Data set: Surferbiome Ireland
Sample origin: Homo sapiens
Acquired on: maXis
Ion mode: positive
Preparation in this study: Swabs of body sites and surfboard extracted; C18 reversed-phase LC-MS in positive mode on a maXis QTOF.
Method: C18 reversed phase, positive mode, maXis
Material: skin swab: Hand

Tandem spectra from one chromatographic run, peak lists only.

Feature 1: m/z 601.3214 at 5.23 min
598.3288 100
365.1365 60
413.2155 59
227.1277 33
583.3123 29
599.3334 26
397.2225 24
261.1079 22
189.1127 21
415.2261 21

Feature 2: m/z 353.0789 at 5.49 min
353.0787 100
161.0965 26
154.0947 23
148.1229 22
306.2425 22
282.0157 22
351.2407 22
160.9905 21
291.2275 21
109.0617 21

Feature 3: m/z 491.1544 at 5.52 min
334.0975 100
149.0592 20
105.0341 15
475.1066 14
335.0994 13
371.0769 5
160.9918 4
476.1096 4
389.0893 3
336.0897 3

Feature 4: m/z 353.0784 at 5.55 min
353.0836 100
351.2100 23
194.1027 21
137.1334 20
351.2515 19
141.1050 18
226.2069 18
116.0691 17
216.1970 17
235.1094 17

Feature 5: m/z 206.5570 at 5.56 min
105.0330 100
149.0970 37
189.1306 25
106.0355 25
162.9917 24
136.9705 19
189.1606 19
197.0143 19
166.0974 19
125.0957 18

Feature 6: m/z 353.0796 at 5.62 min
261.2190 100
333.2037 57
204.0901 49
97.0969 48
79.0510 46
316.7074 46
335.1769 43
141.0934 42
163.1478 42
218.1923 42

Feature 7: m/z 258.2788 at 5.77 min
258.2779 100
256.2947 10
119.0844 10
239.2004 9
211.2059 8
97.0987 7
203.1792 7
164.0765 7
109.1020 6
113.1134 6

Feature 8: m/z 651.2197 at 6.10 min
337.1056 100
338.1049 17
365.1332 12
177.1148 8
337.2544 8
649.3148 7
366.1381 6
647.3893 6
631.4131 6
297.2372 5

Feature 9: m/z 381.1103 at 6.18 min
381.1082 100
150.1427 12
162.1554 11
133.0373 10
267.1550 9
363.2880 9
308.2740 9
196.1214 9
226.1204 8
89.0574 7

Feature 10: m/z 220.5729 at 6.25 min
105.0334 100
163.0754 44
215.0202 32
184.0611 25
185.0792 24
218.0694 24
209.0656 23
133.1014 22
103.9356 21
119.0866 20

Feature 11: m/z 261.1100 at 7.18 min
261.1117 100
119.0672 12
219.2240 11
203.1822 11
227.1646 10
132.1057 10
227.0568 10
161.1393 9
204.1098 9
175.0154 9

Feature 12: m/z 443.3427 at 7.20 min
443.3382 100
311.2920 10
441.3201 10
427.3543 10
425.3191 8
441.3723 7
135.1156 6
407.3429 6
287.1985 6
97.1012 5

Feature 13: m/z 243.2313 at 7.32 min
243.2295 100
109.1018 19
97.0987 13
103.0780 12
121.0994 12
168.1428 12
89.0592 11
207.0910 11
201.2006 11
210.0018 11

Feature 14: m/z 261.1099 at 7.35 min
261.1095 100
125.0557 10
209.1560 8
217.0251 7
125.0935 7
203.1228 7
207.1370 7
220.1698 7
175.1377 6
179.1804 6

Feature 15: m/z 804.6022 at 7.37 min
804.6034 100
493.3214 38
133.0860 30
801.5569 19
184.0744 19
445.2305 18
265.1670 17
283.2589 17
337.1046 17
263.2692 16

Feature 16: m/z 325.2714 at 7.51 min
325.2709 100
265.1118 7
318.2017 6
86.1088 6
105.0654 6
261.1137 6
125.0924 6
116.9725 6
126.0335 6
237.1835 6

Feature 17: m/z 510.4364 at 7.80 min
493.4114 100
510.4352 90
494.4139 22
283.1745 22
133.0871 19
284.1830 16
177.1121 15
495.4096 15
89.0598 14
495.3560 14

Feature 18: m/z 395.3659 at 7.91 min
395.3673 100
109.1032 41
377.3228 32
105.0715 30
337.1117 25
153.1658 22
237.1652 21
393.2007 21
95.0839 20
393.2966 20

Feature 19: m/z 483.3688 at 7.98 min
483.3643 100
481.3578 79
189.1092 36
466.3849 32
283.1808 31
465.3768 29
177.1121 28
111.1119 28
463.3998 27
464.3984 26

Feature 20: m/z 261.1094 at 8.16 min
261.1096 100
207.1483 12
151.0940 10
183.1130 9
227.1605 9
161.9806 9
175.1454 9
97.1026 9
125.0423 8
165.1278 8

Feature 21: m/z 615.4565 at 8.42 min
615.4566 100
613.4607 73
133.0855 58
89.0602 51
607.4438 51
97.1007 47
480.8031 43
261.1329 42
597.4616 40
609.9289 38

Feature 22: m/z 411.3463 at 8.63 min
411.3485 100
179.1830 29
123.1204 28
395.3695 28
227.1797 27
95.0844 19
138.1362 19
173.1530 17
211.2120 17
275.2654 17

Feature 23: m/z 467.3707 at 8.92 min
467.3703 100
465.3674 9
423.2537 4
461.8331 3
239.8176 3
449.3719 3
438.9907 3
196.1687 2
459.7934 2
133.0858 2

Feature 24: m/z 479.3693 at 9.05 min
479.3725 100
465.3783 44
337.1068 26
338.1129 24
111.1182 20
227.2366 17
95.0898 16
223.1292 16
89.0611 15
149.1287 15

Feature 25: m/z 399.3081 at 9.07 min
399.3072 100
337.3710 8
147.1134 7
299.1517 6
361.2977 6
164.1052 6
382.4087 6
90.9735 6
365.3291 6
203.1822 5

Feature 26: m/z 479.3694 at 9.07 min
479.3725 100
337.1046 29
465.3801 22
283.1740 17
177.1109 16
315.2867 15
223.8037 15
239.1500 15
463.4005 15
101.0698 15

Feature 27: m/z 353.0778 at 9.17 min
351.2142 100
353.0793 51
172.9320 30
144.1197 27
162.9027 27
351.1178 26
135.1178 25
308.2491 24
158.9613 22
217.0834 22

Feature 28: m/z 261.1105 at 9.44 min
261.1096 100
158.9667 10
255.0815 10
209.1548 9
243.1538 9
245.1385 9
259.0974 8
225.1470 8
123.9402 8
174.1868 8

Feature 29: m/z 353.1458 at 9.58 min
351.2794 100
353.1446 40
173.1824 22
307.2065 22
230.0578 20
334.3769 20
301.2356 19
351.3434 19
212.1073 18
225.9812 17

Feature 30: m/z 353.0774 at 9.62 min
351.2140 100
353.0731 63
226.9605 37
152.0065 37
199.0547 34
112.0881 31
351.0518 31
237.8601 30
246.8806 28
334.2998 28

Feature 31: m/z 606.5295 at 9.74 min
227.1994 100
606.5261 82
171.1372 71
365.1404 20
117.0924 19
199.1716 18
525.3502 17
228.2050 14
175.1350 14
267.1570 11

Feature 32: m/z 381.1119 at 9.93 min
381.1124 100
333.2087 83
379.1961 79
124.0908 78
107.9706 72
363.2657 71
311.1885 67
323.1786 67
329.1740 67
176.0704 64

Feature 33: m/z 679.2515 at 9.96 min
365.1376 100
337.1050 48
366.1420 20
226.9512 10
367.1436 7
283.2587 7
676.3848 5
338.1094 5
200.9485 5
158.1183 5

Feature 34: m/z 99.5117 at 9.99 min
87.0042 100
97.0098 82
88.0228 56
96.0053 40
97.0296 35
88.0034 34
98.0066 31
89.0023 30
79.0163 20
79.0014 19

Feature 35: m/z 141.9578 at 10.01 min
82.0263 100
129.9622 92
97.9688 81
113.9662 80
115.0860 80
84.9556 77
115.9642 77
134.9863 77
119.9559 69
141.9540 67
